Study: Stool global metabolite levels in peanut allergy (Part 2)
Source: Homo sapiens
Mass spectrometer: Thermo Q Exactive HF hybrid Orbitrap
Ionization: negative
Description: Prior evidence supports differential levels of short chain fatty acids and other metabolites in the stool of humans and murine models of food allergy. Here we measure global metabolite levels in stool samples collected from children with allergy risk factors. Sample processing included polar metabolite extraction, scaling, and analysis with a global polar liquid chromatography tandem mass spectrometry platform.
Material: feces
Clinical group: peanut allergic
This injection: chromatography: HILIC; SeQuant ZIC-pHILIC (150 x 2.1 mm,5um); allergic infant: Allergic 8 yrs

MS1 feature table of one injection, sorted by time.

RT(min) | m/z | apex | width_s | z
3.47 | 141.091 | 5.4e4 | 16 | -
3.47 | 184.128 | 5.3e4 | 12 | -
3.51 | 176.112 | 1.9e5 | 16 | -
3.51 | 204.126 | 1.8e5 | 9 | -
3.51 | 261.128 | 1.8e5 | 5 | -
3.51 | 314.209 | 1.8e5 | 11 | -
3.51 | 493.317 | 1.7e5 | 23 | -
3.51 | 186.113 | 1.7e5 | 7 | -
3.51 | 221.147 | 1.7e5 | 16 | -
3.51 | 430.227 | 1.6e5 | 9 | -
3.51 | 364.187 | 1.5e5 | 9 | -
3.51 | 239.805 | 1.4e5 | 7 | -
3.51 | 261.161 | 1.4e5 | 7 | -
3.51 | 335.161 | 1.3e5 | 9 | -
3.51 | 207.066 | 1.3e5 | 11 | -
3.51 | 431.200 | 1.3e5 | 9 | -
3.51 | 389.255 | 1.2e5 | 13 | -
3.51 | 175.097 | 1.2e5 | 25 | -
3.51 | 473.327 | 1.2e5 | 9 | -
3.51 | 111.019 | 1.1e5 | 32 | -
3.51 | 202.094 | 1.1e5 | 18 | -
3.51 | 188.112 | 1.1e5 | 10 | -
3.51 | 375.276 | 1.1e5 | 12 | -
3.51 | 539.359 | 1.1e5 | 19 | -
3.51 | 421.260 | 1.0e5 | 18 | -
3.51 | 207.131 | 1.0e5 | 18 | -
3.51 | 269.140 | 1.0e5 | 16 | -
3.51 | 413.254 | 1.0e5 | 14 | -
3.51 | 291.087 | 9.9e4 | 18 | -
3.51 | 224.644 | 9.7e4 | 9 | -
3.51 | 439.270 | 9.3e4 | 13 | -
3.51 | 218.141 | 9.3e4 | 16 | -
3.51 | 465.286 | 8.8e4 | 18 | -
3.51 | 233.603 | 8.7e4 | 38 | -
3.51 | 222.091 | 7.7e4 | 19 | -
3.53 | 184.110 | 2.2e5 | 14 | -
3.53 | 369.228 | 2.2e5 | 9 | -
3.53 | 397.260 | 2.1e5 | 13 | -
3.53 | 167.107 | 2.1e5 | 12 | -
3.53 | 183.102 | 2.1e5 | 11 | -
3.53 | 206.123 | 2.1e5 | 13 | -
3.53 | 503.337 | 2.1e5 | 10 | -
3.53 | 256.168 | 2.1e5 | 11 | -
3.53 | 178.087 | 2.1e5 | 11 | -
3.53 | 355.249 | 2.1e5 | 7 | -
3.53 | 267.160 | 2.1e5 | 13 | -
3.53 | 395.243 | 2.0e5 | 9 | -
3.53 | 219.633 | 2.0e5 | 7 | -
3.53 | 154.061 | 1.9e5 | 7 | -
3.53 | 198.080 | 1.9e5 | 9 | -
3.53 | 463.307 | 1.9e5 | 7 | -
3.53 | 245.147 | 1.9e5 | 13 | -
3.53 | 243.124 | 1.9e5 | 7 | -
3.53 | 207.086 | 1.9e5 | 16 | -
3.53 | 253.144 | 1.8e5 | 11 | -
3.53 | 189.121 | 1.8e5 | 12 | -
3.53 | 283.118 | 1.7e5 | 10 | -
3.53 | 317.196 | 1.7e5 | 9 | -
3.53 | 217.115 | 1.7e5 | 7 | -
3.53 | 213.131 | 1.7e5 | 9 | -
3.53 | 479.302 | 1.7e5 | 14 | -
3.53 | 138.055 | 1.6e5 | 7 | -
3.53 | 367.213 | 1.6e5 | 11 | -
3.53 | 339.217 | 1.6e5 | 7 | -
3.53 | 385.223 | 1.5e5 | 7 | -
3.53 | 312.159 | 1.5e5 | 11 | -
3.53 | 228.136 | 1.5e5 | 9 | -
3.53 | 411.239 | 1.4e5 | 9 | -
3.53 | 69.005 | 1.3e5 | 14 | -
3.53 | 491.301 | 1.3e5 | 12 | -
3.53 | 236.115 | 9.2e4 | 9 | -
3.53 | 357.192 | 8.3e4 | 16 | -
3.53 | 243.616 | 8.1e4 | 17 | -
3.53 | 217.144 | 7.4e4 | 9 | -
3.53 | 328.153 | 6.6e4 | 14 | -
3.53 | 403.249 | 5.9e4 | 28 | -
3.53 | 400.223 | 5.3e4 | 9 | -
3.56 | 353.233 | 2.1e5 | 9 | -
3.56 | 224.093 | 2.0e5 | 9 | -
3.56 | 213.601 | 2.0e5 | 7 | -
3.56 | 201.113 | 2.0e5 | 9 | -
3.56 | 290.135 | 2.0e5 | 11 | -
3.56 | 643.334 | 2.0e5 | 14 | -
3.56 | 242.152 | 2.0e5 | 9 | -
3.56 | 365.197 | 2.0e5 | 11 | -
3.56 | 170.112 | 1.9e5 | 5 | -
3.56 | 423.276 | 1.9e5 | 11 | -
3.56 | 511.328 | 1.8e5 | 11 | -
3.56 | 289.165 | 1.8e5 | 6 | -
3.56 | 190.110 | 1.8e5 | 14 | -
3.56 | 249.080 | 1.8e5 | 11 | -
3.56 | 259.162 | 1.8e5 | 9 | -
3.56 | 464.277 | 1.7e5 | 7 | -
3.56 | 351.217 | 1.7e5 | 9 | -
3.56 | 481.318 | 1.6e5 | 13 | -
3.56 | 166.064 | 1.6e5 | 6 | -
3.56 | 361.223 | 1.6e5 | 9 | -
3.56 | 206.082 | 1.4e5 | 9 | -
3.56 | 193.115 | 8.9e4 | 10 | -
3.56 | 367.249 | 8.9e4 | 11 | -
